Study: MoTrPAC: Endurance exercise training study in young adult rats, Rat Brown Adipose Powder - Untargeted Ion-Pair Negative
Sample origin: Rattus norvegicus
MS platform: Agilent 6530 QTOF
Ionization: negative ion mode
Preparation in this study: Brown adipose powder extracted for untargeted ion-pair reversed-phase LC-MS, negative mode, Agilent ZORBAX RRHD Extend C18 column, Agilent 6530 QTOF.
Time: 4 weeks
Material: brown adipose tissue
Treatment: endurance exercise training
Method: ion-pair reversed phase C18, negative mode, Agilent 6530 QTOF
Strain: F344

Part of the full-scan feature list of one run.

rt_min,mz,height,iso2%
15.60,708.397,2.5e3,-
15.60,606.378,2.5e3,-
15.62,631.259,9.1e3,-
15.62,466.295,7.4e3,-
15.62,716.238,6.4e3,-
15.62,801.215,5.2e3,-
15.62,886.194,4.1e3,-
15.62,546.284,3.5e3,-
15.62,971.171,3.4e3,-
15.62,812.583,3.0e3,-
15.62,520.314,2.6e3,-
15.62,1056.146,2.5e3,-
15.63,475.247,8.3e3,-
15.63,594.343,3.5e3,-
15.63,560.224,3.1e3,-
15.63,645.201,2.5e3,-
15.63,1141.125,2.2e3,-
15.65,605.455,8.7e3,-
15.65,656.315,7.0e3,-
15.65,596.282,6.7e3,-
15.65,826.270,6.6e3,16
15.65,802.212,5.5e3,-
15.65,972.165,3.4e3,-
15.65,730.181,2.4e3,-
15.67,241.217,1.0e4,-
15.67,547.278,9.8e3,-
15.67,788.582,8.4e3,18
15.67,632.258,7.2e3,-
15.67,717.234,6.8e3,-
15.67,911.247,5.5e3,-
15.67,887.188,4.6e3,-
15.67,774.565,4.5e3,-
15.67,741.291,4.0e3,-
15.67,765.274,3.7e3,-
15.67,996.223,3.3e3,-
15.67,1081.201,3.0e3,-
15.67,458.169,2.9e3,-
15.67,1142.120,2.8e3,-
15.67,1057.143,2.2e3,-
15.68,663.457,9.7e3,-
15.68,666.433,8.4e3,-
15.68,461.145,8.1e3,51
15.68,443.240,8.0e3,-
15.68,680.296,7.9e3,-
15.68,449.188,7.5e3,-
15.68,883.675,5.5e3,-
15.68,609.527,4.7e3,-
15.68,384.237,3.9e3,-
15.68,850.252,3.6e3,-
15.68,544.289,3.4e3,-
15.68,528.217,3.0e3,-
15.68,601.482,2.8e3,-
15.68,531.192,2.7e3,-
15.68,534.165,2.3e3,-
15.70,130.944,5.8e3,-
15.70,481.124,2.9e3,-
15.70,567.343,2.8e3,-
15.70,935.229,2.5e3,-
15.70,580.117,2.2e3,-
15.72,486.877,1.1e4,-
15.72,826.786,1.1e4,-
15.72,911.764,1.0e4,-
15.72,996.742,8.4e3,-
15.72,416.284,6.9e3,-
15.72,1166.696,6.5e3,-
15.72,953.041,3.3e3,-
15.72,490.304,2.6e3,-
15.72,868.063,2.4e3,-
15.72,1122.996,2.3e3,-
15.73,401.899,1.0e4,-
15.73,626.349,3.7e3,-
15.73,631.471,3.7e3,-
15.73,1038.018,2.5e3,-
15.73,566.101,2.3e3,-
15.73,665.094,2.3e3,-
15.75,543.342,1.1e4,-
15.75,565.288,8.6e3,-
15.75,650.264,5.5e3,-
15.75,384.312,4.1e3,-
15.75,735.242,3.8e3,-
15.75,387.287,3.5e3,-
15.75,681.487,3.4e3,-
15.75,820.221,3.2e3,-
15.75,905.198,2.6e3,-
15.75,990.176,2.2e3,-
15.77,852.612,8.1e3,23
15.77,494.300,5.0e3,-
15.77,540.366,4.7e3,-
15.77,706.312,4.4e3,22
15.77,450.299,2.8e3,-
15.77,802.597,2.3e3,-
15.77,496.230,2.2e3,-
15.78,1108.716,1.2e4,24
15.78,667.356,7.1e3,-
15.78,1193.692,6.7e3,22
15.78,805.439,3.1e3,-
15.78,409.265,2.4e3,-
15.78,508.340,2.4e3,-
15.80,1180.195,8.2e3,-
15.80,664.382,5.6e3,14
15.80,834.532,2.8e3,-
15.80,465.303,2.3e3,-
15.83,974.384,5.6e3,26
15.83,1059.361,3.3e3,-
15.83,613.336,2.6e3,-
15.85,231.944,5.0e3,-
15.87,610.373,4.8e3,-
15.87,316.921,4.5e3,-
15.87,611.372,3.4e3,-
15.88,1081.719,7.8e3,-
15.88,755.447,3.2e3,-
15.88,651.078,3.0e3,-
15.88,800.394,2.7e3,-
15.88,313.168,2.3e3,-
15.90,715.416,6.5e3,-
15.90,250.145,4.2e3,-
15.90,712.440,2.5e3,-
15.92,744.287,1.0e4,-
15.92,387.252,9.4e3,-
15.92,829.266,9.0e3,-
15.92,914.244,5.2e3,-
15.92,999.221,5.1e3,-
15.92,1054.350,5.0e3,29
15.92,489.357,4.2e3,-
15.92,1084.199,3.9e3,-
15.92,821.449,2.8e3,-
15.92,1169.176,2.8e3,-
15.93,390.227,1.0e4,-
15.93,905.198,9.2e3,-
15.93,990.174,7.1e3,-
15.93,486.381,5.9e3,-
15.93,161.094,2.6e3,-
15.93,205.083,2.6e3,-
15.93,491.321,2.4e3,-
15.93,426.359,2.4e3,-
15.95,970.671,6.2e3,-
15.95,983.609,5.2e3,-
15.95,1097.695,2.4e3,-
15.95,732.615,2.2e3,-
15.95,647.348,2.2e3,-
15.97,961.627,1.2e4,-
15.97,828.613,8.2e3,15
15.97,1173.627,7.3e3,-
15.97,543.305,5.5e3,-
15.97,1075.713,5.4e3,23
15.97,644.317,3.6e3,-
15.97,647.291,2.6e3,-
15.98,437.268,7.2e3,-
15.98,500.264,5.3e3,-
15.98,835.548,4.5e3,-
15.98,399.323,2.6e3,-
15.98,491.325,2.2e3,-
16.00,568.364,1.2e4,-
16.00,1190.719,8.6e3,23
16.00,1187.744,5.9e3,23
16.00,749.359,5.0e3,-
16.00,752.333,4.2e3,-
16.00,746.384,4.0e3,-
16.00,610.407,2.8e3,-
16.00,848.549,2.7e3,-
16.00,806.628,2.2e3,-
16.02,558.333,4.8e3,-
16.02,834.532,4.4e3,-
16.02,878.631,2.8e3,-
16.05,434.171,2.3e3,-
16.07,422.214,1.1e4,-
16.07,506.325,7.2e3,-
16.07,948.554,2.9e3,-
16.07,942.604,2.5e3,-
16.08,419.242,1.0e4,-
16.08,615.458,8.1e3,-
16.08,618.434,4.8e3,-
16.08,1056.818,4.8e3,-
16.08,425.189,3.9e3,-
16.08,811.677,3.4e3,-
16.08,945.578,3.0e3,30
16.08,504.217,2.6e3,-
16.10,437.145,6.2e3,50
16.10,608.394,5.6e3,-
16.11,611.368,9.1e3,-
16.11,544.284,2.6e3,-
16.11,549.344,2.5e3,-
16.13,696.344,2.3e3,-
16.16,537.489,5.3e3,-
16.16,559.471,4.3e3,-
16.18,1180.194,1.1e4,14
16.18,854.628,7.3e3,-
16.20,416.242,1.2e4,-
16.20,413.268,7.5e3,-
16.20,886.612,3.9e3,-
16.20,685.517,2.5e3,-
16.20,613.525,2.4e3,-
16.20,732.454,2.2e3,-
16.21,448.229,1.2e4,-
16.21,445.255,9.5e3,-
16.21,463.160,8.2e3,49
16.21,667.489,7.5e3,-
16.21,670.463,7.4e3,-
16.21,611.543,4.6e3,-
16.21,889.723,4.3e3,-
16.21,889.590,4.1e3,-
16.21,533.208,3.0e3,-
16.21,949.881,2.3e3,32
16.23,451.204,7.5e3,-
16.23,530.232,2.6e3,-
16.23,771.483,2.4e3,-
16.25,494.326,3.3e3,-
16.25,771.478,2.8e3,-
16.25,495.310,2.2e3,-
16.28,719.248,6.4e3,-
16.28,889.202,3.8e3,-
16.28,684.345,2.6e3,-
16.28,546.317,2.4e3,-
16.30,549.293,7.9e3,-
16.30,578.350,6.4e3,-
16.30,634.270,5.7e3,-
16.30,804.225,4.1e3,-
16.30,974.180,3.4e3,-
16.30,1059.157,2.9e3,-
16.30,1144.138,2.5e3,-
16.31,382.131,2.3e3,-
16.33,373.297,4.4e3,-
16.35,569.357,4.4e3,-
16.35,418.300,2.4e3,-
16.40,708.327,8.5e3,-
16.40,494.305,5.0e3,-
16.40,492.319,3.8e3,-
16.40,793.305,3.6e3,-
16.40,878.281,3.1e3,-
16.40,313.169,2.9e3,-
16.40,391.291,2.8e3,-
16.40,62.988,2.7e3,-
16.40,963.259,2.2e3,-
16.41,1081.719,1.1e4,-
16.41,445.368,9.5e3,-
16.41,444.315,3.9e3,-
16.41,651.079,2.7e3,-
16.43,596.393,9.2e3,-
16.43,130.944,5.2e3,-
16.43,604.366,4.9e3,-
16.43,854.300,4.0e3,-
16.43,443.248,4.0e3,-
16.43,939.278,3.0e3,-
16.43,506.244,2.7e3,-
16.45,389.309,1.0e4,-
16.45,386.328,5.6e3,-
16.45,389.268,5.5e3,-
16.45,684.346,5.2e3,-
16.45,392.242,4.7e3,-
16.45,467.287,3.9e3,-
16.45,769.322,3.3e3,-
16.45,566.101,3.2e3,-
16.45,1024.256,2.3e3,-
16.46,1166.696,9.3e3,-
16.48,852.543,4.6e3,-
16.48,357.280,4.0e3,-
16.48,649.366,2.6e3,-
16.50,316.921,6.5e3,-
16.50,953.041,3.1e3,-
16.50,580.117,2.4e3,-
16.51,354.227,3.2e3,-
16.51,417.324,2.5e3,-
16.53,351.252,3.6e3,-
16.56,402.298,3.2e3,-
16.56,980.433,2.6e3,-
16.56,352.249,2.4e3,-
16.58,445.369,3.9e3,-
16.58,772.513,2.8e3,-
16.60,748.487,2.6e3,-
16.60,568.396,2.3e3,-
16.61,851.540,9.1e3,-
16.61,459.332,4.8e3,-
16.61,571.372,4.0e3,-
16.61,848.560,3.4e3,-
16.61,1106.472,2.2e3,-
16.65,572.312,4.5e3,24
16.65,495.139,2.7e3,-
16.66,295.265,7.9e3,-
16.66,847.566,3.2e3,-
16.73,417.322,1.1e4,-
16.75,544.280,6.0e3,-
16.76,884.612,2.4e3,-
16.78,415.323,3.0e3,-
16.80,334.283,2.8e3,-
16.81,333.280,7.4e3,-
16.81,848.566,2.9e3,-
16.81,1061.223,2.9e3,-
16.83,636.337,9.9e3,-
16.83,721.314,6.1e3,-
16.83,806.290,4.4e3,-
16.83,891.268,3.9e3,-
16.83,580.381,3.0e3,-
16.83,1146.199,2.3e3,-
16.85,284.267,3.3e3,-
16.85,976.246,3.2e3,-
16.85,848.545,3.1e3,-
16.86,793.535,2.6e3,-
16.88,141.017,4.4e3,-
16.91,613.384,9.4e3,-
16.91,640.372,9.3e3,-
16.91,577.375,5.7e3,-
16.91,484.277,3.6e3,-
16.91,610.410,3.4e3,-
17.03,463.290,1.2e4,-
17.03,923.506,1.0e4,15
17.03,359.296,4.0e3,-
17.05,465.176,9.8e3,38
17.05,453.220,7.4e3,-
17.05,674.497,6.8e3,-
17.05,895.772,6.1e3,-
17.05,613.560,6.1e3,-
17.05,532.249,4.5e3,-
17.05,535.224,3.3e3,-
17.05,945.493,3.1e3,-
17.05,462.201,2.2e3,-
17.06,1029.874,4.7e3,40
17.06,1011.861,3.7e3,54
17.06,983.817,3.3e3,-
17.06,538.197,2.2e3,-
17.06,738.510,2.1e3,-
17.13,615.534,5.0e3,-
17.13,572.312,4.6e3,-
17.13,593.551,4.1e3,-
17.15,394.258,1.1e4,-
17.16,391.284,9.6e3,-
17.16,977.912,7.1e3,37
17.16,668.403,5.7e3,-
17.16,793.582,3.6e3,-
17.16,833.547,2.7e3,-
17.16,476.262,2.4e3,-
17.16,564.345,2.2e3,-
17.18,605.406,3.9e3,-
17.21,383.316,3.2e3,-
17.23,793.574,3.7e3,-
17.26,409.311,9.2e3,-
17.26,945.488,6.3e3,-
17.26,780.556,4.2e3,-
17.28,446.331,6.0e3,-
17.28,1030.464,2.3e3,-
17.30,463.289,9.5e3,12
17.30,590.446,6.7e3,-
17.30,684.397,5.4e3,-
17.30,373.311,2.5e3,-
17.31,621.402,3.5e3,-
17.33,477.306,4.4e3,-
17.35,651.380,2.3e3,-
17.36,472.346,7.7e3,-
17.40,774.529,3.3e3,-
17.41,297.280,9.2e3,-
17.46,670.630,3.6e3,-
17.46,840.493,2.3e3,-
